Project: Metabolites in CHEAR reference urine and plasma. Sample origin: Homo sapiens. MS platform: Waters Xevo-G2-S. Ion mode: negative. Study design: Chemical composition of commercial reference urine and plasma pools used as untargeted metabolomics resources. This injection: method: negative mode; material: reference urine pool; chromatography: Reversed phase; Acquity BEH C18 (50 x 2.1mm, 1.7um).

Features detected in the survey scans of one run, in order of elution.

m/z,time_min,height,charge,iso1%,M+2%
599.003,0.48,1.1e4,-,-,-
549.030,0.48,6.7e3,-,-,-
571.031,0.48,5.8e3,-,-,-
605.015,0.50,1.3e4,-,-,-
371.003,0.50,1.2e4,-,-,-
322.997,0.50,1.2e4,-,-,-
545.005,0.50,1.2e4,-,-,-
525.014,0.50,1.1e4,-,-,-
321.007,0.50,1.1e4,-,-,-
711.028,0.50,1.0e4,-,-,-
476.995,0.50,9.9e3,-,-,-
565.003,0.50,9.9e3,-,-,-
641.013,0.50,9.7e3,-,-,-
507.026,0.50,9.0e3,-,-,-
635.021,0.50,9.0e3,-,-,-
727.037,0.50,9.0e3,-,-,-
765.035,0.50,7.4e3,-,-,-
675.043,0.50,7.3e3,-,-,-
591.023,0.50,7.1e3,-,-,-
621.035,0.50,7.0e3,-,-,-
559.029,0.50,6.8e3,-,-,-
739.049,0.50,5.5e3,-,-,-
313.018,0.50,5.0e3,-,-,-
400.998,0.52,1.8e4,-,-,-
378.992,0.52,1.7e4,-,-,-
365.000,0.52,1.7e4,-,-,-
457.004,0.52,1.7e4,-,-,-
372.999,0.52,1.4e4,-,-,-
475.005,0.52,1.3e4,-,-,-
581.016,0.52,1.2e4,-,-,-
297.003,0.52,1.2e4,-,-,-
585.001,0.52,1.1e4,-,-,-
607.005,0.52,1.1e4,-,-,-
516.996,0.52,1.0e4,-,-,-
404.993,0.52,9.6e3,-,-,-
396.983,0.52,8.9e3,-,-,-
224.999,0.52,8.5e3,-,-,-
514.990,0.52,8.4e3,-,-,-
637.006,0.52,8.3e3,-,-,-
469.022,0.52,8.2e3,-,-,-
825.039,0.52,8.1e3,-,-,-
791.022,0.52,7.8e3,-,-,-
468.990,0.52,7.7e3,-,-,-
857.050,0.52,7.5e3,-,-,-
412.984,0.52,7.4e3,-,-,-
335.006,0.52,7.3e3,-,-,-
608.999,0.52,7.2e3,-,-,-
807.014,0.52,7.1e3,-,-,-
669.005,0.52,7.0e3,-,-,-
307.009,0.52,6.9e3,-,-,-
817.052,0.52,6.8e3,-,-,-
887.047,0.52,6.8e3,-,-,-
595.038,0.52,5.8e3,-,-,-
859.046,0.52,5.8e3,-,-,-
546.992,0.52,5.7e3,-,-,-
889.051,0.52,5.4e3,-,-,-
787.042,0.52,4.4e3,-,-,-
430.996,0.53,1.6e4,-,-,-
366.986,0.53,1.3e4,-,-,-
520.994,0.53,9.3e3,-,-,-
743.030,0.53,8.9e3,-,-,-
365.010,0.53,8.7e3,-,-,-
725.042,0.53,8.0e3,-,-,-
580.993,0.53,7.5e3,-,-,-
1075.052,0.53,6.9e3,-,-,-
867.022,0.53,6.9e3,-,-,-
558.995,0.53,6.7e3,-,-,-
529.031,0.53,6.4e3,-,-,-
647.000,0.53,5.9e3,-,-,-
245.006,0.53,5.5e3,-,-,-
338.994,0.55,2.1e4,-,-,-
425.004,0.55,1.7e4,-,-,-
388.991,0.55,1.5e4,-,-,-
435.011,0.55,1.4e4,-,-,-
426.992,0.55,1.2e4,-,-,-
523.015,0.55,1.2e4,-,-,-
579.021,0.55,1.1e4,-,-,-
450.987,0.55,1.1e4,-,-,-
757.031,0.55,1.1e4,-,-,-
518.999,0.55,9.9e3,-,-,-
350.994,0.57,2.4e4,-,-,-
392.999,0.57,2.2e4,-,-,-
318.985,0.57,1.8e4,-,-,-
445.002,0.57,1.8e4,-,-,-
431.003,0.57,1.8e4,-,-,-
597.015,0.57,1.6e4,-,-,-
447.005,0.57,1.6e4,-,-,-
442.999,0.57,1.5e4,-,-,-
368.984,0.57,1.5e4,-,-,-
493.001,0.57,1.4e4,-,-,-
346.986,0.57,1.2e4,-,-,-
729.025,0.57,1.2e4,-,-,-
715.043,0.57,1.2e4,-,-,-
395.011,0.57,1.1e4,-,-,-
428.988,0.57,1.0e4,-,-,-
286.978,0.57,1.0e4,-,-,-
475.014,0.57,9.8e3,-,-,-
600.999,0.57,9.5e3,-,-,-
619.002,0.57,9.0e3,-,-,-
284.986,0.57,8.5e3,-,-,-
542.995,0.57,8.0e3,-,-,-
733.045,0.57,7.3e3,-,-,-
530.990,0.57,6.8e3,-,-,-
841.018,0.57,6.1e3,-,-,-
847.051,0.57,5.6e3,-,-,-
363.001,0.58,2.2e4,-,-,-
465.006,0.58,2.1e4,-,-,-
228.991,0.58,1.9e4,-,-,-
489.010,0.58,1.9e4,-,-,-
483.000,0.58,1.9e4,-,-,-
382.999,0.58,1.9e4,-,-,-
236.982,0.58,1.8e4,-,-,-
427.000,0.58,1.8e4,-,-,-
342.987,0.58,1.7e4,-,-,-
420.995,0.58,1.6e4,-,-,-
391.011,0.58,1.4e4,-,-,-
643.017,0.58,1.4e4,-,-,-
595.020,0.58,1.4e4,-,-,-
355.013,0.58,1.4e4,-,-,-
344.987,0.58,1.3e4,-,-,-
372.987,0.58,1.3e4,-,-,-
439.009,0.58,1.3e4,-,-,-
98.950,0.58,1.3e4,-,-,-
521.021,0.58,1.2e4,-,-,-
731.039,0.58,1.2e4,-,-,-
547.002,0.58,1.2e4,-,-,-
529.005,0.58,1.1e4,-,-,-
603.031,0.58,1.1e4,-,-,-
775.030,0.58,1.0e4,-,-,-
683.014,0.58,9.7e3,-,-,-
745.020,0.58,9.5e3,-,-,-
435.019,0.58,9.2e3,-,-,-
204.992,0.58,8.9e3,-,-,-
486.994,0.58,8.7e3,-,-,-
689.040,0.58,8.6e3,-,-,-
385.016,0.58,8.4e3,-,-,-
339.016,0.58,7.7e3,-,-,-
241.014,0.58,7.7e3,-,-,-
216.993,0.58,7.5e3,-,-,-
799.020,0.58,7.2e3,-,-,-
953.056,0.58,7.1e3,-,-,-
873.027,0.58,6.7e3,-,-,-
438.982,0.58,6.4e3,-,-,-
759.014,0.58,5.5e3,-,-,-
519.022,0.60,1.7e4,-,-,-
601.026,0.60,1.3e4,-,-,-
396.992,0.60,1.3e4,-,-,-
505.023,0.60,1.2e4,-,-,-
633.028,0.60,1.2e4,-,-,-
246.984,0.60,1.2e4,-,-,-
625.024,0.60,1.0e4,-,-,-
719.033,0.60,1.0e4,-,-,-
697.012,0.60,1.0e4,-,-,-
421.013,0.60,9.8e3,-,-,-
379.010,0.60,8.5e3,-,-,-
749.021,0.60,8.2e3,-,-,-
929.051,0.60,7.4e3,-,-,-
701.010,0.60,6.7e3,-,-,-
564.995,0.60,6.6e3,-,-,-
417.012,0.62,1.3e4,-,-,-
645.018,0.62,1.2e4,-,-,-
488.991,0.62,8.8e3,-,-,-
1039.066,0.62,8.2e3,-,-,-
811.022,0.62,7.4e3,-,-,-
611.000,0.62,6.1e3,-,-,-
208.980,0.64,3.2e4,-,-,-
165.057,0.64,2.3e4,-,-,-
234.979,0.64,1.8e4,-,-,-
149.995,0.64,1.7e4,-,-,-
485.018,0.64,1.4e4,-,-,-
294.986,0.64,1.4e4,-,-,-
379.217,0.64,1.3e4,-,-,-
233.012,0.64,1.2e4,-,-,-
671.011,0.64,9.6e3,-,-,-
1013.046,0.64,7.9e3,-,-,-
589.027,0.64,7.8e3,-,-,-
377.201,0.66,1.1e4,-,-,-
414.994,0.66,1.1e4,-,-,-
583.027,0.66,9.4e3,-,-,-
196.986,0.66,7.7e3,-,-,-
509.020,0.66,7.4e3,-,-,-
316.991,0.69,2.9e4,-,-,-
587.014,0.69,2.7e4,-,-,-
341.011,0.69,2.4e4,-,-,-
497.008,0.69,2.3e4,-,-,-
751.036,0.69,2.2e4,-,-,-
407.004,0.69,2.1e4,-,-,-
288.994,0.69,2.0e4,-,-,-
439.011,0.69,2.0e4,-,-,-
775.046,0.69,1.8e4,-,-,-
249.000,0.69,1.7e4,-,-,-
673.039,0.69,1.7e4,-,-,-
280.988,0.69,1.6e4,-,-,-
829.024,0.69,1.5e4,-,-,-
1043.046,0.69,1.5e4,-,-,-
809.053,0.69,1.3e4,-,-,-
797.052,0.69,1.3e4,-,-,-
647.033,0.69,1.3e4,-,-,-
659.041,0.69,1.2e4,-,-,-
801.054,0.69,1.1e4,-,-,-
753.039,0.69,1.0e4,-,-,-
795.014,0.69,1.0e4,-,-,-
963.033,0.69,9.8e3,-,-,-
793.016,0.69,9.4e3,-,-,-
685.003,0.69,9.3e3,-,-,-
735.018,0.71,3.3e4,-,-,-
831.031,0.71,3.2e4,-,-,-
568.998,0.71,3.2e4,-,-,-
891.032,0.71,3.2e4,-,-,-
925.040,0.71,3.2e4,-,-,-
779.032,0.71,3.2e4,-,-,-
518.996,0.71,3.1e4,-,-,-
577.027,0.71,3.1e4,-,-,-
577.002,0.71,3.0e4,-,-,-
863.028,0.71,3.0e4,-,-,-
767.019,0.71,2.9e4,-,-,-
404.985,0.71,2.8e4,-,-,-
973.051,0.71,2.8e4,-,-,-
244.985,0.71,2.7e4,-,-,-
601.000,0.71,2.7e4,-,-,-
1057.058,0.71,2.7e4,-,-,-
893.052,0.71,2.6e4,-,-,-
282.983,0.71,2.6e4,-,-,-
170.988,0.71,2.6e4,-,-,-
949.052,0.71,2.5e4,-,-,-
805.015,0.71,2.5e4,-,-,-
945.053,0.71,2.4e4,-,-,-
967.047,0.71,2.4e4,-,-,-
1073.059,0.71,2.4e4,-,-,-
1025.044,0.71,2.3e4,-,-,-
903.068,0.71,2.3e4,-,-,-
1053.062,0.71,2.2e4,-,-,-
200.999,0.71,2.2e4,-,-,-
997.048,0.71,2.1e4,-,-,-
903.026,0.71,2.1e4,-,-,-
543.018,0.71,2.1e4,-,-,-
851.029,0.71,2.0e4,-,-,-
921.064,0.71,2.0e4,-,-,-
961.055,0.71,1.9e4,-,-,-
897.042,0.71,1.8e4,-,-,-
991.033,0.71,1.8e4,-,-,-
779.056,0.71,1.7e4,-,-,-
639.000,0.71,1.6e4,-,-,-
741.036,0.72,3.2e4,-,-,-
823.039,0.72,3.2e4,-,-,-
785.041,0.72,3.1e4,-,-,-
603.021,0.72,3.1e4,-,-,-
593.020,0.72,3.1e4,-,-,-
767.037,0.72,2.9e4,-,-,-
695.024,0.72,2.9e4,-,-,-
581.015,0.72,2.8e4,-,-,-
231.035,0.72,2.7e4,-,-,-
711.017,0.72,2.7e4,-,-,-
495.024,0.72,2.7e4,-,-,-
837.033,0.72,2.6e4,-,-,-
911.052,0.72,2.6e4,-,-,-
161.025,0.72,2.6e4,-,-,-
905.050,0.72,2.5e4,-,-,-
625.011,0.72,2.4e4,-,-,-
833.048,0.72,2.4e4,-,-,-
729.044,0.72,2.4e4,-,-,-
709.048,0.72,2.3e4,-,-,-
771.044,0.72,2.3e4,-,-,-
765.031,0.72,2.3e4,-,-,-
901.033,0.72,2.2e4,-,-,-
795.045,0.72,2.2e4,-,-,-
240.916,0.72,2.2e4,-,-,-
1081.067,0.72,2.0e4,-,-,-
352.992,0.72,2.0e4,-,-,-
723.018,0.72,2.0e4,-,-,-
541.003,0.72,2.0e4,-,-,-
347.004,0.72,2.0e4,-,-,-
307.008,0.72,2.0e4,-,-,-
927.040,0.72,1.9e4,-,-,-
707.038,0.72,1.9e4,-,-,-
865.055,0.72,1.9e4,-,-,-
304.986,0.72,1.8e4,-,-,-
1023.061,0.72,1.8e4,-,-,-
715.056,0.72,1.8e4,-,-,-
713.043,0.72,1.8e4,-,-,-
973.037,0.72,1.8e4,-,-,-
915.036,0.72,1.7e4,-,-,-
807.056,0.72,1.7e4,-,-,-
815.051,0.72,1.7e4,-,-,-
459.004,0.72,1.7e4,-,-,-
567.029,0.72,1.7e4,-,-,-
959.034,0.72,1.6e4,-,-,-
242.913,0.72,1.5e4,-,-,-
871.020,0.72,1.5e4,-,-,-
681.009,0.72,1.5e4,-,-,-
653.036,0.72,1.4e4,-,-,-
819.050,0.72,1.3e4,-,-,-
827.023,0.72,1.3e4,-,-,-
651.045,0.72,1.3e4,-,-,-
717.048,0.72,1.2e4,-,-,-
921.029,0.72,1.2e4,-,-,-
899.052,0.72,1.2e4,-,-,-
675.021,0.74,1.7e4,-,-,-
813.039,0.74,1.6e4,-,-,-
867.029,0.74,1.4e4,-,-,-
739.023,0.74,1.4e4,-,-,-
635.030,0.74,1.4e4,-,-,-
789.026,0.74,1.2e4,-,-,-
659.008,0.74,1.2e4,-,-,-
885.036,0.74,1.0e4,-,-,-
657.029,0.76,2.0e4,-,-,-
719.031,0.76,1.9e4,-,-,-
817.041,0.76,1.9e4,-,-,-
513.022,0.76,1.7e4,-,-,-
801.032,0.76,1.6e4,-,-,-
523.015,0.76,1.5e4,-,-,-
194.962,0.76,1.2e4,-,-,-
228.987,0.76,1.1e4,-,-,-
911.032,0.76,1.0e4,-,-,-
1161.069,0.76,8.0e3,-,-,-
845.062,0.76,7.9e3,-,-,-
79.958,0.78,3.0e4,-,-,-
207.068,0.78,2.2e4,-,-,-
227.040,0.78,1.5e4,-,-,-
545.027,0.78,1.5e4,-,-,-
649.033,0.78,1.4e4,-,-,-
80.965,0.78,1.2e4,-,-,-
163.077,0.78,1.2e4,-,-,-
683.041,0.78,1.2e4,-,-,-
577.036,0.78,1.2e4,-,-,-
335.001,0.78,1.1e4,-,-,-
483.977,0.78,1.0e4,-,-,-
283.031,0.79,2.0e4,-,-,-
234.994,0.79,2.0e4,-,-,-
270.993,0.79,1.6e4,-,-,-
803.043,0.79,1.0e4,-,-,-
873.068,0.79,9.4e3,-,-,-
178.967,0.79,8.3e3,-,-,-
849.063,0.79,6.2e3,-,-,-
212.004,0.81,2.8e4,-,-,-
213.024,0.81,1.8e4,-,-,-
215.040,0.81,1.5e4,-,-,-
175.041,0.81,1.5e4,-,-,-
653.158,0.81,1.1e4,-,-,-
886.237,0.81,8.6e3,-,-,-
689.032,0.81,8.1e3,-,-,-
249.002,0.81,7.1e3,-,-,-
356.121,0.83,2.6e4,-,-,-
274.991,0.83,2.2e4,-,-,-
266.965,0.83,1.5e4,-,-,-
412.981,0.83,1.3e4,-,-,-
735.033,0.83,1.1e4,-,-,-
567.008,0.83,6.9e3,-,-,-
639.024,0.84,1.1e4,-,-,-
1001.053,0.84,8.8e3,-,-,-
263.025,0.84,8.1e3,-,-,-
176.988,0.84,7.9e3,-,-,-
677.044,0.84,7.9e3,-,-,-
999.059,0.84,7.8e3,-,-,-
625.032,0.86,1.2e4,-,-,-
220.987,0.86,1.0e4,-,-,-
751.017,0.86,9.9e3,-,-,-
338.995,0.86,9.4e3,-,-,-
611.025,0.86,8.6e3,-,-,-
897.065,0.86,7.8e3,-,-,-
858.203,0.86,7.5e3,-,-,-
771.035,0.86,7.5e3,-,-,-
919.051,0.86,7.0e3,-,-,-
457.000,0.86,6.2e3,-,-,-
621.021,0.88,1.0e4,-,-,-
503.010,0.88,9.3e3,-,-,-
723.054,0.88,7.7e3,-,-,-
613.009,0.88,7.5e3,-,-,-
791.058,0.88,6.2e3,-,-,-
460.996,0.88,5.9e3,-,-,-
660.224,0.88,5.2e3,-,-,-
388.988,0.88,5.2e3,-,-,-
276.994,0.89,1.8e4,-,-,-
259.003,0.89,1.5e4,-,-,-
350.995,0.89,1.1e4,-,-,-
595.023,0.89,1.0e4,-,-,-
959.054,0.89,9.2e3,-,-,-
310.995,0.89,8.6e3,-,-,-
973.055,0.89,8.3e3,-,-,-
495.032,0.89,7.9e3,-,-,-
348.995,0.89,7.8e3,-,-,-
935.045,0.89,7.3e3,-,-,-
543.033,0.89,7.3e3,-,-,-
665.036,0.89,7.3e3,-,-,-
693.045,0.89,7.1e3,-,-,-
867.065,0.89,7.1e3,-,-,-
1097.067,0.89,6.6e3,-,-,-
100.934,0.89,5.5e3,-,-,-
181.993,0.91,2.7e4,-,-,-
187.046,0.91,1.4e4,-,-,-
449.117,0.91,1.4e4,-,-,-
739.037,0.91,1.2e4,-,-,-
607.027,0.91,1.1e4,-,-,-
833.054,0.91,1.1e4,-,-,-
919.064,0.91,1.0e4,-,-,-
967.059,0.91,9.6e3,-,-,-
863.054,0.91,9.5e3,-,-,-
549.020,0.91,9.5e3,-,-,-
317.011,0.91,9.5e3,-,-,-
371.002,0.91,9.5e3,-,-,-
